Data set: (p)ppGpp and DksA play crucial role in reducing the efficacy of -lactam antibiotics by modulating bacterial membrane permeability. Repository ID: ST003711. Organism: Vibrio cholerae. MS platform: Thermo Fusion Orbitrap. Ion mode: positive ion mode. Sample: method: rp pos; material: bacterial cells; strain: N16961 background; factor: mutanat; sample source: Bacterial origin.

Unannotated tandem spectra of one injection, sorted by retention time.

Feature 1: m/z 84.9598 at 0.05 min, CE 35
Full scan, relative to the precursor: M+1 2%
质荷比	相对强度
52.0015	99
52.5889	92
55.2300	100
62.6709	91
64.0706	92
71.4710	87

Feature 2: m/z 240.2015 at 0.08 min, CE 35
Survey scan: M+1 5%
质荷比	相对强度
76.8685	100
82.2617	84
87.0349	89
96.5802	93
131.4105	96
152.5493	97
171.5029	98
184.1744	90
225.0532	97

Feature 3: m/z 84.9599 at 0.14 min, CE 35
质荷比	相对强度
52.0124	95
54.3832	100
58.9527	90

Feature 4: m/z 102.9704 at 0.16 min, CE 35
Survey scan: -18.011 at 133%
质荷比	相对强度
56.9650	79
82.1161	20
84.9602	100

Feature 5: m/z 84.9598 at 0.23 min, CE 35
质荷比	相对强度
58.7439	87
63.7740	87
63.8123	100
67.9464	77
79.1377	83

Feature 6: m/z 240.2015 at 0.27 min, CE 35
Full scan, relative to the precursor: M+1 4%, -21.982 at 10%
质荷比	相对强度
52.3439	85
54.0891	77
61.3647	100
62.8518	85
84.6189	80
86.9769	91
96.3366	83
134.7135	86
140.9711	77
222.0538	99

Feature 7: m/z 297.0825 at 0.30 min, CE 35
质荷比	相对强度
66.0829	9
69.0701	9
73.0472	61
91.0576	38
119.0294	9
225.0437	26
265.0215	20
266.9999	82
281.0522	72
283.0314	100

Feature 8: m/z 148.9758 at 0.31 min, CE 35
质荷比	相对强度
56.9651	19
60.9867	7
78.9976	19
84.9602	100
93.0132	4
97.0081	29
102.9706	6
106.9923	4
111.0238	19
125.0030	10

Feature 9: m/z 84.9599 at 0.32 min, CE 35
质荷比	相对强度
51.4644	83
51.9793	91
53.2415	87
56.4073	85
72.6172	100
72.8337	97

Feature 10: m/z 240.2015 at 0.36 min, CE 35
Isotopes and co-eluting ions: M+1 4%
质荷比	相对强度
76.9725	88
78.8999	94
108.0011	80
148.8905	100

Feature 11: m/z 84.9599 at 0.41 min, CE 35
质荷比	相对强度
50.1437	68
50.9763	84
55.1121	86
56.3267	98
71.8880	75
73.0787	100

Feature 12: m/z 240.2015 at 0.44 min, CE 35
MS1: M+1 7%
质荷比	相对强度
74.7881	72
89.1729	89
97.3818	75
112.7366	77
114.4854	80
117.1942	86
130.6358	75
226.9334	73
237.1947	100

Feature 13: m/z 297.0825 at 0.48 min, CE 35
质荷比	相对强度
53.0007	8
63.8928	8
73.0472	67
91.0577	31
225.0440	26
248.9886	8
265.0211	12
267.0004	78
281.0524	78
283.0315	100

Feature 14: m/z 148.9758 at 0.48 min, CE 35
质荷比	相对强度
56.9650	14
60.9867	5
78.9974	15
84.9602	100
97.0081	23
102.9708	8
106.9924	6
111.0238	16
125.0031	9

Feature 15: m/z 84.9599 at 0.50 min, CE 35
质荷比	相对强度
51.4907	77
52.0166	100
68.6873	88
79.5938	88

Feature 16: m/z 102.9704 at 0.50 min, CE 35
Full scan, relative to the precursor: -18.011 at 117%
质荷比	相对强度
56.9651	100
67.0337	15
84.9602	85

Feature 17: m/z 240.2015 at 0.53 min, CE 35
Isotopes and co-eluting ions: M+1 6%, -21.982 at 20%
质荷比	相对强度
84.9601	100
120.9614	58
218.0988	61
235.2158	52

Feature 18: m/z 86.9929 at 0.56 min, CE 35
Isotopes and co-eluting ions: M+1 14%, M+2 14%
质荷比	相对强度
51.3217	35
52.3541	39
56.5921	45
59.2290	35
67.0143	35
67.6322	36
68.1147	32
69.0702	100
69.4484	39
77.4399	33

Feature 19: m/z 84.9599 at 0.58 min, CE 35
质荷比	相对强度
50.3459	52
51.9943	55
54.3307	54
56.9650	100
68.2247	51
69.9487	56
79.1343	58

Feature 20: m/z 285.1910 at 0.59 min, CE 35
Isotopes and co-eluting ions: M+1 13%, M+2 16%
质荷比	相对强度
53.8671	10
69.4060	10
80.9484	100
83.3752	10
90.9770	30
93.6835	10
96.5144	9
173.5358	17
185.3098	12

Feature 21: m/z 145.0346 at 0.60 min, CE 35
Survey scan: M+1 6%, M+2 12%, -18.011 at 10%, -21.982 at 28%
质荷比	相对强度
57.0702	84
69.9139	76
72.0334	69
81.0702	100
125.0928	66
136.0062	76

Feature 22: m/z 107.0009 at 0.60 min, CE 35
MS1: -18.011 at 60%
质荷比	相对强度
54.3418	89
58.8562	80
58.9770	100
69.1285	82
70.0183	75
78.3629	83
90.1703	78
107.0010	84

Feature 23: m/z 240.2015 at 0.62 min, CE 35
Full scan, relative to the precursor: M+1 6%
质荷比	相对强度
50.5293	13
54.9262	14
61.5548	14
77.1875	14
78.3160	16
138.3091	14
139.5634	14
151.7348	16
173.5339	31
240.2026	100

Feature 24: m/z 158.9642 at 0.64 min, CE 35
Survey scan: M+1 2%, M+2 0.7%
质荷比	相对强度
90.9772	100

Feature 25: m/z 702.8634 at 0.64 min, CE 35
质荷比	相对强度
80.9483	42
90.9771	20
96.9222	40
98.9194	24
112.8963	100
114.8936	37
216.9234	18
226.9523	23
234.8947	12
382.7684	11

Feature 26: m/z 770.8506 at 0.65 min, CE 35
质荷比	相对强度
80.9483	28
82.9453	7
96.9223	52
98.9193	22
112.8963	100
114.8935	35
216.9236	10
244.8716	7
256.8217	8
260.8452	7

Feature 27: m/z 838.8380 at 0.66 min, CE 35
质荷比	相对强度
80.9484	7
96.9223	33
98.9193	10
112.8963	100
114.8936	35
693.3368	4

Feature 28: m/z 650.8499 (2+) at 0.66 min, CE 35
质荷比	相对强度
96.9224	33
98.9193	10
112.8963	100
114.8935	37
180.9046	7
244.8711	9
286.7730	7
290.7670	8
302.8308	7
406.6854	7

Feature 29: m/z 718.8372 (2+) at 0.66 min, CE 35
质荷比	相对强度
80.9480	11
96.9221	22
98.9194	10
112.8963	100
114.8935	67
116.8913	14
244.8714	8
254.8248	11
318.8037	17
907.3978	8

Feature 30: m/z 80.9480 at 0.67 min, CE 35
质荷比	相对强度
53.0388	16
68.9386	12
79.0547	61
80.9482	100

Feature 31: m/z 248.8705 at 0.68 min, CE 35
质荷比	相对强度
57.0701	57
106.0658	30
112.8962	53
134.0605	100
145.9535	27
191.0408	42
232.0375	64

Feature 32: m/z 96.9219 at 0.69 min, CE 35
质荷比	相对强度
52.0338	95
59.7077	99
60.1933	100
63.5470	83
65.7487	93
92.4434	87
94.4737	90
94.6711	96

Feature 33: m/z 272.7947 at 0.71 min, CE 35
质荷比	相对强度
52.0327	56
75.0442	100
75.0601	67
93.0341	66
98.9842	88
127.9826	70
139.0392	86
140.9951	73
202.8773	58
219.0059	87

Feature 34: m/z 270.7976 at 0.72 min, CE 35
质荷比	相对强度
67.0545	64
69.0701	49
70.0198	42
71.0858	47
83.0859	56
90.0554	100
95.0858	68
98.9848	45
167.9460	44
260.2411	46

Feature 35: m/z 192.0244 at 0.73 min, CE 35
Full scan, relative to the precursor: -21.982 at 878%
质荷比	相对强度
62.9820	100
67.8961	37
78.0519	34
81.9309	33
116.1518	30
174.0147	81
174.9976	43
179.0755	36
192.0251	79

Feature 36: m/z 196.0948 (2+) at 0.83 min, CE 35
质荷比	相对强度
55.0546	8
55.9348	8
82.0656	44
84.0449	17
84.0812	6
91.9561	9
128.0712	100
149.9616	10
173.0926	8
191.1033	14

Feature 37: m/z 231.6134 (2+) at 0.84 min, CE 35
质荷比	相对强度
70.0655	9
82.0656	51
84.0448	9
90.0554	7
128.0712	100
173.0927	22
199.1084	26
244.1301	10
262.1407	26
302.1358	13

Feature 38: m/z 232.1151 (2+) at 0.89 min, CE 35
质荷比	相对强度
82.0656	60
84.0449	12
90.0556	7
128.0712	100
173.0927	22
199.1085	28
239.1034	8
244.1299	10
262.1407	27
302.1357	11

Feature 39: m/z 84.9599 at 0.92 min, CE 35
质荷比	相对强度
53.4861	82
53.8351	87
65.3996	100
69.7074	93

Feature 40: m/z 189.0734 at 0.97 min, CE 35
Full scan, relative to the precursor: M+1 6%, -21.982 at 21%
质荷比	相对强度
55.0545	6
72.0811	11
126.9248	5
189.0742	100

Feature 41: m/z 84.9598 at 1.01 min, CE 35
质荷比	相对强度
50.1570	74
50.4671	63
53.8274	60
67.0544	100

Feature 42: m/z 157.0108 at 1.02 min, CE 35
质荷比	相对强度
61.0111	6
63.9982	15
79.0218	100

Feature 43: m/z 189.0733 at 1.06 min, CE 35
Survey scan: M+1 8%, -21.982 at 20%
质荷比	相对强度
55.0545	17
72.0810	16
129.0125	14
178.9876	13
179.9502	17
189.0740	100

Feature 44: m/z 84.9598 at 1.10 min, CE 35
质荷比	相对强度
51.6380	93
63.7811	100
71.1353	85

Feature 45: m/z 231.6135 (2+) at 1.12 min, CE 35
质荷比	相对强度
82.0656	51
84.0449	11
90.0554	8
128.0712	100
173.0927	20
199.1085	27
239.1036	8
244.1301	8
262.1407	23
302.1360	11

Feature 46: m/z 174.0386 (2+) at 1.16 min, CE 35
质荷比	相对强度
50.3124	5
56.9424	12
72.9374	7
90.9480	5
113.9642	40
131.9749	8
164.5694	5
174.0393	100
211.4938	5
232.2421	5

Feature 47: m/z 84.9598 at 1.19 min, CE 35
质荷比	相对强度
57.9114	92
62.0668	79
70.9563	100

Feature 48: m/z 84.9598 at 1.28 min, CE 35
质荷比	相对强度
50.8515	86
66.4790	91
70.1875	82
72.7198	97
73.3490	100

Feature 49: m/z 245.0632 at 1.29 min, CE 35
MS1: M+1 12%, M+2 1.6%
质荷比	相对强度
57.0700	11
84.0811	8
121.8897	10
127.0614	8
136.1435	8
150.0752	9
171.0251	10
184.9651	14
202.9751	14
245.0644	100

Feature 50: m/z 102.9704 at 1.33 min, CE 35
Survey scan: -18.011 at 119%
质荷比	相对强度
56.9651	100
82.0264	20
84.9600	83

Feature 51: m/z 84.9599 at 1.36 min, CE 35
质荷比	相对强度
62.4481	83
62.4500	81
67.0544	100
68.4682	78

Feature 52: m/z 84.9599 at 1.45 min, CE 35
质荷比	相对强度
55.0625	80
72.0646	90
72.9026	100
77.9285	94

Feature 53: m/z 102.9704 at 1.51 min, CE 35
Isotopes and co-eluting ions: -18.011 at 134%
质荷比	相对强度
56.9650	100
66.0281	28
84.9600	77

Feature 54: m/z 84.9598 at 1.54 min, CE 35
质荷比	相对强度
55.9359	60
56.0495	72
58.9224	65
67.0545	100
76.9594	54

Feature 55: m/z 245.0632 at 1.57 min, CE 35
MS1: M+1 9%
质荷比	相对强度
52.0058	17
52.1750	16
54.2856	19
82.6794	15
109.5858	19
132.6765	17
180.6130	16
189.2563	16
195.3916	19
245.0643	100

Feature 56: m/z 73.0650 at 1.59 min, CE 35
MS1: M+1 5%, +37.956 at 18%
质荷比	相对强度
55.0546	100
73.0650	35

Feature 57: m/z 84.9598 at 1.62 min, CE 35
质荷比	相对强度
59.6343	100
75.5220	88
75.6558	96

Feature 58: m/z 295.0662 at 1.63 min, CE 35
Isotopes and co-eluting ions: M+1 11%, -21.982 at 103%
质荷比	相对强度
159.0284	100

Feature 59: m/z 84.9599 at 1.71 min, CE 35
质荷比	相对强度
51.6954	77
55.8142	86
62.9023	91
63.3153	84
68.0261	85
72.1379	81
72.7967	85
77.1267	100

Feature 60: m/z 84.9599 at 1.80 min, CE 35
质荷比	相对强度
56.9651	100

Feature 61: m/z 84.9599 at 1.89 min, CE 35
质荷比	相对强度
51.3676	83
56.3886	87
62.2468	100
62.9266	88
64.4404	88
67.6325	80

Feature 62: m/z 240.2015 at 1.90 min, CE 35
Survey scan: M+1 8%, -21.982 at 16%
质荷比	相对强度
52.5936	55
58.4389	51
58.4948	49
63.8463	67
71.1108	56
105.8109	49
133.5586	51
170.4888	49
177.9233	54
240.2036	100

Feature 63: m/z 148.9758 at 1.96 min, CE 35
质荷比	相对强度
56.9652	17
60.9867	6
65.0389	5
78.9974	14
84.9602	100
97.0080	24
102.9707	7
106.9923	4
111.0239	16
125.0030	8

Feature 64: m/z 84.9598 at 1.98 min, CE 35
质荷比	相对强度
50.2553	90
53.1996	74
56.9650	100
61.0266	82
62.3977	88
67.1273	83
70.7888	75
71.3335	84
80.8653	88

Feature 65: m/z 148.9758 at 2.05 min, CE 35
质荷比	相对强度
56.9651	25
65.0388	5
78.9973	14
84.9602	100
97.0082	28
102.9707	8
106.9922	6
111.0238	16
121.0081	5
125.0030	6

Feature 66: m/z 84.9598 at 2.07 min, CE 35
质荷比	相对强度
52.0134	71
52.1854	73
70.8490	76
76.5708	100

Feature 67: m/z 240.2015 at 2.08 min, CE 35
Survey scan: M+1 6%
质荷比	相对强度
56.5941	45
64.2330	40
82.1335	41
105.7391	42
172.0128	46
173.5472	100
173.6019	44
189.9604	52
207.8763	41
218.4597	40

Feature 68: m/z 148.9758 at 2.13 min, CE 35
质荷比	相对强度
56.9650	16
60.9868	8
78.9974	16
84.9602	100
97.0081	27
102.9707	9
106.9925	8
111.0236	15
125.0030	7
145.0456	4

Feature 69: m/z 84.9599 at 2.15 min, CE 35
质荷比	相对强度
56.9651	100
58.2168	73
70.0129	95
74.2348	77
79.6754	77

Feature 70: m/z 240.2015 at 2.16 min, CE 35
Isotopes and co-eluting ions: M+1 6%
质荷比	相对强度
50.2213	87
51.7217	83
64.5851	75
94.1728	73
126.7933	100
131.7969	88
148.7085	88
176.4587	82
187.6237	79
191.7715	76

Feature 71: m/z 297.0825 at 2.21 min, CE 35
质荷比	相对强度
73.0472	72
91.0579	50
179.0135	20
196.9738	12
225.0438	26
265.0212	19
266.9999	86
278.8433	11
281.0526	81
283.0318	100

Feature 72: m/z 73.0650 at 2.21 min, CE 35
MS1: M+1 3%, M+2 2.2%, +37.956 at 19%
质荷比	相对强度
55.0546	100
73.0650	38

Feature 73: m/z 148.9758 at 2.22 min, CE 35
质荷比	相对强度
56.9652	19
60.9867	6
78.9974	17
84.9602	100
97.0081	24
102.9707	10
106.9922	4
111.0237	18
125.0028	5

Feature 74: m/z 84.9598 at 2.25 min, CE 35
质荷比	相对强度
54.1151	78
56.5568	95
67.0545	93
68.4150	82
79.0466	100
80.3170	88

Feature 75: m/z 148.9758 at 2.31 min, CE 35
质荷比	相对强度
56.9651	21
60.9867	7
78.9973	11
84.9602	100
97.0082	20
102.9707	5
106.9925	4
111.0236	14
121.0079	4
125.0029	7

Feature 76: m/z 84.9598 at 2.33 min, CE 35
质荷比	相对强度
60.7645	94
61.4296	95
62.0440	88
66.4366	91
67.0546	100
74.9118	100
78.7894	89

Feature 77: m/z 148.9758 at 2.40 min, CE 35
质荷比	相对强度
56.9651	26
60.9868	6
78.9974	17
84.9602	100
93.0707	5
97.0080	27
106.9925	4
111.0238	24
125.0030	7
142.0635	4

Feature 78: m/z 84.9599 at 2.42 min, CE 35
质荷比	相对强度
50.0563	83
51.3745	83
60.9563	78
67.0546	100

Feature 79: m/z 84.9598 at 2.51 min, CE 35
质荷比	相对强度
50.3739	82
56.9651	96
73.4440	100
74.3434	84

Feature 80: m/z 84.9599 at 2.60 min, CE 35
质荷比	相对强度
61.4796	94
62.3085	100
68.9792	96

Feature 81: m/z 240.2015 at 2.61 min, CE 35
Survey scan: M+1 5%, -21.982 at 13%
质荷比	相对强度
56.4427	64
57.9628	54
73.4447	52
75.0060	55
85.2121	64
124.2330	57
132.6996	62
173.5471	100
183.6407	52
186.8772	54

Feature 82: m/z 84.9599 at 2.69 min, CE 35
质荷比	相对强度
53.4072	79
56.1471	82
61.4815	85
67.0547	100
70.3149	99
71.7149	87
81.2827	78

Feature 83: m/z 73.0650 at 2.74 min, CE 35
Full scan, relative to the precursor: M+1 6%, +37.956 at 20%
质荷比	相对强度
55.0546	100
73.0651	50

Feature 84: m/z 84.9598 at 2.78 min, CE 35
质荷比	相对强度
57.0701	100
63.5817	78
67.0546	91
75.6507	71

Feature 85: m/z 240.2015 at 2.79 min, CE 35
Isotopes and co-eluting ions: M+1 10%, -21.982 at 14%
质荷比	相对强度
72.1542	100
91.4395	79
147.7702	77
158.3074	82
182.7792	63
184.5636	67
215.0782	81
221.9229	72

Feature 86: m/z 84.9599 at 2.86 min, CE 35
质荷比	相对强度
57.9634	100
80.8981	94

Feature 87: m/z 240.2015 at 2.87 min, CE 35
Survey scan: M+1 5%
质荷比	相对强度
58.9599	44
63.2339	41
86.5418	37
155.2989	41
156.7780	37
173.5467	100
177.4817	41
185.2969	38
204.7581	52
236.9399	41

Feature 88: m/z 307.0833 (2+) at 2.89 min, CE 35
质荷比	相对强度
76.0397	19
84.0449	100
130.0505	74
131.0458	12
177.0336	20
179.0492	12
231.0443	31
235.0216	12
243.0446	12
355.0755	20

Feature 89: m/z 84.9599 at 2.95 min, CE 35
质荷比	相对强度
51.7396	95
53.5817	81
53.7036	88
55.1651	77
55.4506	88
56.9649	100
58.3441	84
62.4414	77
71.7041	84
75.3761	72

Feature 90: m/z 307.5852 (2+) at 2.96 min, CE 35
质荷比	相对强度
76.0398	17
84.0449	100
130.0504	70
177.0335	19
179.0492	11
231.0443	27
235.0215	12
243.0444	9
257.0778	8
355.0755	17

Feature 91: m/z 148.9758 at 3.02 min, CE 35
质荷比	相对强度
56.9652	23
60.9867	5
78.9973	13
84.9601	100
88.9527	4
93.0131	4
97.0081	28
102.9708	9
106.9925	5
111.0237	21

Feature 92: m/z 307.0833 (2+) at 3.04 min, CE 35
质荷比	相对强度
76.0397	15
84.0449	100
130.0504	62
131.0457	9
177.0334	17
179.0492	11
231.0443	26
235.0214	12
243.0446	9
355.0753	19

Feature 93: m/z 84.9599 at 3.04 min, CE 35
质荷比	相对强度
51.1097	99
53.2726	97
56.1652	88
75.0024	91
75.4950	100
79.3308	90

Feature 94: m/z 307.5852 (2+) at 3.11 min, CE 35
质荷比	相对强度
76.0398	17
84.0449	100
130.0505	64
131.0457	10
162.0227	9
177.0335	20
179.0492	11
231.0443	27
235.0216	10
355.0755	14

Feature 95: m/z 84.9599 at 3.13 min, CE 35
质荷比	相对强度
62.9582	64
67.0546	100
71.9009	57

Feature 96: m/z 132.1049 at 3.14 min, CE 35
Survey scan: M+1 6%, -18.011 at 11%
质荷比	相对强度
86.0970	100

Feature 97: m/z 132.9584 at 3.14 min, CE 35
质荷比	相对强度
73.0652	13
86.0969	100
87.1002	14

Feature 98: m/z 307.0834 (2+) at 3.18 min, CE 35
质荷比	相对强度
76.0398	16
84.0449	100
130.0504	72
131.0457	11
177.0336	22
179.0492	12
231.0442	31
235.0214	14
243.0442	11
355.0754	18

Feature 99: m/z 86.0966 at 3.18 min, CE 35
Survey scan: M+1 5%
质荷比	相对强度
52.3659	100

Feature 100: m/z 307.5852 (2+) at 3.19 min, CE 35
质荷比	相对强度
76.0397	16
84.0449	100
130.0504	70
131.0457	9
177.0335	19
179.0492	10
231.0443	29
235.0215	12
243.0447	10
355.0753	16

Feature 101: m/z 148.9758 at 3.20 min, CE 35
质荷比	相对强度
56.9651	22
70.9421	5
78.9975	18
84.9602	100
97.0080	32
102.9710	8
111.0238	20
125.0029	9

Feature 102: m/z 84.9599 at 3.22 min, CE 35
质荷比	相对强度
51.8277	72
54.3476	77
59.6671	72
67.0546	100

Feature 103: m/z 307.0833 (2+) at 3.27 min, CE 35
质荷比	相对强度
76.0395	12
84.0449	100
130.0504	63
131.0457	12
149.0237	21
173.5507	19
177.0333	17
231.0442	25
235.0205	12
355.0746	19

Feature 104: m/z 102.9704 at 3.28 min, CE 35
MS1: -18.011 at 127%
质荷比	相对强度
50.2245	27
54.3838	25
56.9650	91
60.3298	21
61.5491	19
62.9128	20
84.9600	100
99.3003	23

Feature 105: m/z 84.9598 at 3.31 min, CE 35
质荷比	相对强度
51.0832	72
52.8683	85
54.7836	71
55.3052	77
56.6026	73
56.9650	100
75.8124	73

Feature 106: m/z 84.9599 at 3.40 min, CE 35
质荷比	相对强度
54.3772	100
56.7875	92
78.8533	99

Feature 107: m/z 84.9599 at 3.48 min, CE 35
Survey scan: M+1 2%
质荷比	相对强度
50.8703	100
52.2347	90
53.2296	92
56.9650	92
60.5618	82
67.1078	92
80.8420	81

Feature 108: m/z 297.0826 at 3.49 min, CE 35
质荷比	相对强度
50.9647	7
73.0473	63
91.0575	32
203.9375	9
210.0504	10
225.0437	25
265.0212	16
267.0000	87
281.0524	63
283.0316	100

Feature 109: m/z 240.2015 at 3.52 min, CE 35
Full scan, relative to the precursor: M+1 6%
质荷比	相对强度
57.4464	66
62.8871	61
77.5906	70
78.6465	83
103.8817	83
109.4237	75
166.6562	66
240.2023	100

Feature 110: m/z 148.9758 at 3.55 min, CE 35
质荷比	相对强度
56.9651	27
60.9867	6
78.9975	15
84.9602	100
97.0081	26
102.9706	10
106.9923	5
111.0238	19
125.0029	8

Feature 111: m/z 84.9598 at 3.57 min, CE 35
质荷比	相对强度
73.5384	100

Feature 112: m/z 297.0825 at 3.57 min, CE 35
质荷比	相对强度
73.0472	80
91.0576	35
176.2124	10
225.0434	30
229.0027	11
258.0691	10
265.0205	22
267.0000	78
281.0521	66
283.0319	100

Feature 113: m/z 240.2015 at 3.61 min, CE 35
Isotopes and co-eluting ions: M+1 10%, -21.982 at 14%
质荷比	相对强度
50.7647	84
54.3762	85
62.2199	78
62.7464	93
73.4593	88
75.1043	82
81.4508	94
111.3239	80
114.6646	82
217.6163	100

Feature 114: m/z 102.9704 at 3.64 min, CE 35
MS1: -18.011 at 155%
质荷比	相对强度
56.9651	85
59.0481	34
61.4548	39
71.5830	37
77.4918	36
83.7053	35
84.9599	100

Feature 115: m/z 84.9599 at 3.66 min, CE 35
质荷比	相对强度
50.1782	75
59.1041	79
60.1539	78
67.0543	100
79.9112	75

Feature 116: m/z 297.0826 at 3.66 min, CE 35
质荷比	相对强度
61.0503	9
73.0473	56
91.0576	32
110.9203	10
171.0491	10
214.1516	10
225.0436	21
267.0001	74
281.0521	86
283.0316	100

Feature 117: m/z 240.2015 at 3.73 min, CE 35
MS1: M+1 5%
质荷比	相对强度
106.9887	81
129.1234	69
195.1480	69
240.2029	100

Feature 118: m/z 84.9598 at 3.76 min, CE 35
质荷比	相对强度
58.9894	99
66.5008	97
76.1754	100
77.8193	95
